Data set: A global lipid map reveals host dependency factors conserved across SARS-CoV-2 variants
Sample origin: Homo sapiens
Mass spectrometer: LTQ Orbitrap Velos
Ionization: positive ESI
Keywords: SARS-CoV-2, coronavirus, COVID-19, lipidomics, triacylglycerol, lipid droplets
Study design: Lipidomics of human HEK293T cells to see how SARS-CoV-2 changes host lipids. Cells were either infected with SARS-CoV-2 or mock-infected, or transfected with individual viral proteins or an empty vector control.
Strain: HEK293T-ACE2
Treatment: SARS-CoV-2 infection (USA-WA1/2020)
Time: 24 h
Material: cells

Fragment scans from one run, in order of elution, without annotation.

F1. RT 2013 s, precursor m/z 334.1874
{316.2831 -- 100 | 317.1744 -- 42 | 274.1608 -- 23 | 169.1734 -- 15 | 276.2574 -- 13 | 298.2822 -- 12 | 123.0823 -- 11 | 109.0753 -- 10 | 113.1040 -- 10 | 115.0167 -- 10 | 101.1163 -- 9 | 149.0269 -- 9 | 306.2917 -- 9 | 315.1921 -- 9}

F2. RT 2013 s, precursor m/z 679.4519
{661.3895 -- 100 | 623.2886 -- 41 | 662.4624 -- 20 | 567.2076 -- 8 | 605.4222 -- 8 | 607.3102 -- 6 | 619.5004 -- 3 | 551.4037 -- 2 | 643.6161 -- 2 | 621.6229 -- 2 | 604.7100 -- 1 | 642.6849 -- 1 | 659.9383 -- 1 | 549.3192 -- 1}

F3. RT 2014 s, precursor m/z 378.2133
{360.2196 -- 100 | 361.1205 -- 19 | 318.3263 -- 13 | 123.1063 -- 11 | 332.1680 -- 8 | 342.1911 -- 7 | 334.2267 -- 7 | 320.3033 -- 6 | 343.2135 -- 6 | 113.1288 -- 5 | 98.9676 -- 5 | 192.2266 -- 5 | 109.0942 -- 4 | 301.1993 -- 4}

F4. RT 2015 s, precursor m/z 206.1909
{188.1459 -- 100 | 189.1758 -- 92 | 122.1637 -- 47 | 161.2040 -- 35 | 148.1708 -- 26 | 110.1002 -- 19 | 160.1023 -- 16 | 150.1697 -- 14 | 108.0892 -- 13 | 134.0404 -- 12}

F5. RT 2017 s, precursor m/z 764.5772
{746.6331 -- 100 | 747.5941 -- 37 | 745.8150 -- 36 | 729.4642 -- 18 | 728.5192 -- 17 | 704.6169 -- 13 | 711.4547 -- 7 | 727.3208 -- 7 | 576.2256 -- 7 | 702.6768 -- 5 | 676.6342 -- 5 | 634.4036 -- 5 | 688.4566 -- 5 | 534.4796 -- 5}

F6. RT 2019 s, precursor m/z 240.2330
{222.1293 -- 100 | 180.2178 -- 58 | 86.0727 -- 56 | 223.1469 -- 49 | 154.1992 -- 38 | 182.1831 -- 34 | 194.0977 -- 32 | 152.1349 -- 29 | 155.1109 -- 28 | 150.1195 -- 25 | 164.1726 -- 23 | 136.0502 -- 22 | 208.2514 -- 21 | 183.1445 -- 18}

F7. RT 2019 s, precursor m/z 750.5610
{732.6462 -- 100 | 731.6973 -- 71 | 733.6543 -- 31 | 714.6365 -- 18 | 690.6738 -- 15 | 620.4334 -- 14 | 662.7972 -- 13 | 663.6339 -- 12 | 689.7371 -- 10 | 692.4960 -- 9 | 715.6511 -- 9 | 688.7109 -- 9 | 705.6922 -- 9 | 676.8065 -- 7}

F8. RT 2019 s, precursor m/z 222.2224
{204.1724 -- 100 | 180.1608 -- 58 | 164.1396 -- 36 | 152.1579 -- 28 | 165.1194 -- 11 | 178.1799 -- 10 | 176.2288 -- 9 | 162.1403 -- 9 | 121.9794 -- 8 | 181.0897 -- 8 | 194.1457 -- 7 | 146.0708 -- 7 | 149.1481 -- 7 | 193.1071 -- 6}

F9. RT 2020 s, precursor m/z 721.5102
{703.6158 -- 100 | 661.5172 -- 65 | 702.6419 -- 54 | 704.6635 -- 22 | 660.8032 -- 17 | 685.6080 -- 13 | 665.3144 -- 11 | 659.8455 -- 9 | 591.5364 -- 8 | 658.6967 -- 8 | 684.7896 -- 7 | 686.6151 -- 7 | 675.5564 -- 7 | 605.5173 -- 6}

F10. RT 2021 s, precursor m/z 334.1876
{316.1651 -- 100 | 317.1569 -- 25 | 274.1926 -- 17 | 97.1239 -- 14 | 101.0798 -- 13 | 171.1049 -- 12 | 169.0620 -- 10 | 149.0840 -- 10 | 299.1241 -- 9 | 115.0744 -- 9 | 306.3107 -- 8 | 298.1617 -- 7 | 276.1989 -- 7 | 287.9593 -- 7}

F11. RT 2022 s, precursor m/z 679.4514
{661.3915 -- 100 | 623.2869 -- 38 | 662.4603 -- 18 | 605.3984 -- 7 | 567.3271 -- 7 | 607.4492 -- 5 | 619.5564 -- 2 | 623.9324 -- 2 | 551.2767 -- 2 | 643.5475 -- 2 | 606.6616 -- 1 | 549.3368 -- 1 | 621.5371 -- 1 | 591.4661 -- 1}

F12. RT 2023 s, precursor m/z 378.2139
{360.2754 -- 100 | 361.2727 -- 19 | 318.2005 -- 17 | 359.3785 -- 12 | 304.2301 -- 8 | 336.3707 -- 7 | 97.0478 -- 7 | 320.2202 -- 7 | 123.0627 -- 7 | 99.0770 -- 7 | 334.3188 -- 6 | 319.3422 -- 5 | 115.1126 -- 5 | 343.2470 -- 5}

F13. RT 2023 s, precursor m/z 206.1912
{189.2395 -- 100 | 178.1676 -- 81 | 163.1758 -- 43 | 148.1637 -- 32 | 165.2028 -- 26 | 159.1553 -- 25 | 122.1484 -- 25 | 162.1157 -- 16 | 170.2053 -- 15 | 124.1515 -- 13 | 160.2085 -- 11 | 94.0777 -- 8 | 177.0847 -- 5}

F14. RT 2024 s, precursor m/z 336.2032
{318.2499 -- 100 | 319.2799 -- 28 | 276.1732 -- 22 | 123.1040 -- 17 | 278.2438 -- 13 | 290.2601 -- 11 | 300.2493 -- 11 | 164.1566 -- 11 | 222.2290 -- 9 | 124.0761 -- 8 | 301.2058 -- 8 | 179.2150 -- 7 | 248.1943 -- 7 | 258.2481 -- 7}

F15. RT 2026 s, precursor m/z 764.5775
{746.5690 -- 100 | 747.7010 -- 32 | 745.6160 -- 27 | 728.6972 -- 15 | 729.6187 -- 11 | 704.7345 -- 10 | 718.8056 -- 6 | 689.6508 -- 6 | 690.5635 -- 6 | 704.0845 -- 6 | 702.1135 -- 5 | 632.4365 -- 5 | 703.0322 -- 5 | 727.7650 -- 5}

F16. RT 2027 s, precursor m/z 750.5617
{732.6442 -- 100 | 731.6842 -- 73 | 733.6947 -- 30 | 690.5868 -- 26 | 663.5668 -- 15 | 662.6118 -- 13 | 715.5737 -- 13 | 714.5265 -- 13 | 689.5931 -- 12 | 661.5276 -- 9 | 713.6508 -- 7 | 677.6258 -- 7 | 675.6349 -- 6 | 706.5612 -- 6}

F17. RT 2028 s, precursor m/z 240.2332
{222.1517 -- 100 | 100.1329 -- 91 | 86.0878 -- 67 | 223.2420 -- 50 | 180.2216 -- 40 | 194.1462 -- 39 | 155.1712 -- 35 | 150.1324 -- 34 | 154.1729 -- 30 | 136.1479 -- 22 | 198.1931 -- 22 | 123.1028 -- 18 | 182.1847 -- 18 | 168.2122 -- 17}

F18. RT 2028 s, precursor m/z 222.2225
{204.2408 -- 100 | 162.1217 -- 18 | 205.2200 -- 12 | 180.2132 -- 11 | 123.1614 -- 8 | 176.1976 -- 7 | 177.1065 -- 6 | 179.2072 -- 4 | 166.2113 -- 4 | 151.1150 -- 4 | 136.1166 -- 4 | 181.2063 -- 4 | 121.0829 -- 4 | 165.2016 -- 3}

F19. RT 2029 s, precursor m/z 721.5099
{703.6132 -- 100 | 661.3478 -- 87 | 702.6151 -- 72 | 685.6558 -- 19 | 704.6279 -- 15 | 647.5220 -- 11 | 684.7267 -- 11 | 591.3712 -- 11 | 632.6393 -- 10 | 665.4653 -- 9 | 663.5648 -- 9 | 605.4508 -- 9 | 662.4966 -- 8 | 674.6897 -- 8}

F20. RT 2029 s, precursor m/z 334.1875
{316.1800 -- 100 | 317.1337 -- 36 | 274.2524 -- 19 | 115.1219 -- 14 | 299.2667 -- 13 | 298.1746 -- 12 | 180.1040 -- 11 | 101.0723 -- 11 | 111.1196 -- 11 | 109.0186 -- 11 | 292.2780 -- 10 | 123.0087 -- 10 | 113.0364 -- 9 | 149.0761 -- 9}

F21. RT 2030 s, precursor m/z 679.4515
{661.4088 -- 100 | 623.2892 -- 45 | 662.4622 -- 20 | 567.2642 -- 9 | 605.3210 -- 8 | 607.4435 -- 5 | 619.5585 -- 3 | 551.2709 -- 2 | 621.6796 -- 2 | 643.5793 -- 2 | 633.2795 -- 1 | 606.5353 -- 1 | 642.7650 -- 1 | 616.7054 -- 1}

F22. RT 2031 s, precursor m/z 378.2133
{360.2659 -- 100 | 361.2854 -- 20 | 318.3202 -- 12 | 123.1086 -- 9 | 342.1871 -- 8 | 320.2777 -- 6 | 343.1863 -- 6 | 304.3177 -- 5 | 316.1511 -- 5 | 290.3607 -- 5 | 319.3771 -- 4 | 137.1530 -- 4 | 157.0638 -- 4 | 111.0959 -- 4}

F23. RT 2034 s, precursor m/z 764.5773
{746.6455 -- 100 | 745.7457 -- 34 | 747.6003 -- 23 | 704.6164 -- 17 | 728.8459 -- 11 | 706.4304 -- 10 | 729.6573 -- 10 | 702.7407 -- 9 | 660.5432 -- 8 | 727.8232 -- 7 | 717.5076 -- 6 | 676.7932 -- 6 | 755.3644 -- 6 | 664.9101 -- 6}

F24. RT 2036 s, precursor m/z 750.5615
{732.5886 -- 100 | 731.6016 -- 53 | 733.5642 -- 27 | 690.5867 -- 25 | 714.6064 -- 22 | 715.5576 -- 19 | 689.6522 -- 12 | 663.5378 -- 11 | 674.5662 -- 8 | 688.6365 -- 7 | 687.7355 -- 7 | 692.5513 -- 7 | 662.6479 -- 7 | 673.4467 -- 5}

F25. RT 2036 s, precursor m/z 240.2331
{222.1189 -- 100 | 100.1096 -- 92 | 86.1178 -- 86 | 180.1708 -- 63 | 223.2360 -- 61 | 194.1292 -- 43 | 166.2008 -- 37 | 155.1038 -- 31 | 141.1848 -- 30 | 168.2148 -- 28 | 182.2281 -- 26 | 183.1355 -- 25 | 206.1758 -- 25 | 152.0931 -- 25}

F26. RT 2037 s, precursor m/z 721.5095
{703.5885 -- 100 | 661.4881 -- 57 | 702.5848 -- 56 | 660.7717 -- 18 | 704.6518 -- 14 | 685.6136 -- 11 | 605.2366 -- 9 | 647.4984 -- 9 | 659.6622 -- 8 | 591.4229 -- 7 | 665.5326 -- 7 | 675.6475 -- 7 | 633.5473 -- 6 | 658.6708 -- 5}

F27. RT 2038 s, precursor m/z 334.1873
{316.2859 -- 100 | 317.2778 -- 36 | 101.1115 -- 16 | 274.2263 -- 14 | 109.0642 -- 13 | 115.1501 -- 12 | 299.2053 -- 12 | 180.1377 -- 12 | 123.0755 -- 11 | 149.1203 -- 10 | 171.1619 -- 10 | 169.1326 -- 10 | 298.2519 -- 9 | 288.1624 -- 8}

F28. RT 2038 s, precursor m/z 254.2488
{236.1375 -- 100 | 100.1112 -- 59 | 237.1695 -- 40 | 194.1419 -- 38 | 137.1306 -- 27 | 182.2017 -- 24 | 218.0087 -- 20 | 196.1353 -- 20 | 180.2267 -- 12 | 179.1581 -- 12 | 208.1704 -- 8 | 222.1679 -- 8 | 219.2121 -- 7 | 169.1759 -- 7}

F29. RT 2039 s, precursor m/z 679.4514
{661.5160 -- 100 | 623.4129 -- 43 | 662.4491 -- 22 | 660.7969 -- 19 | 567.2273 -- 10 | 605.3695 -- 9 | 622.7078 -- 9 | 607.4019 -- 6 | 619.4826 -- 4 | 643.6369 -- 2 | 551.4406 -- 2 | 618.6178 -- 2 | 606.5538 -- 2 | 617.5916 -- 1}

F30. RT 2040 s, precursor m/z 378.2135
{360.2755 -- 100 | 361.3131 -- 22 | 320.3263 -- 8 | 304.2889 -- 7 | 342.2770 -- 7 | 290.1639 -- 6 | 319.3851 -- 6 | 123.0665 -- 5 | 336.3652 -- 5 | 122.1074 -- 5 | 316.2970 -- 4 | 179.1516 -- 4 | 165.1529 -- 4 | 153.1574 -- 4}
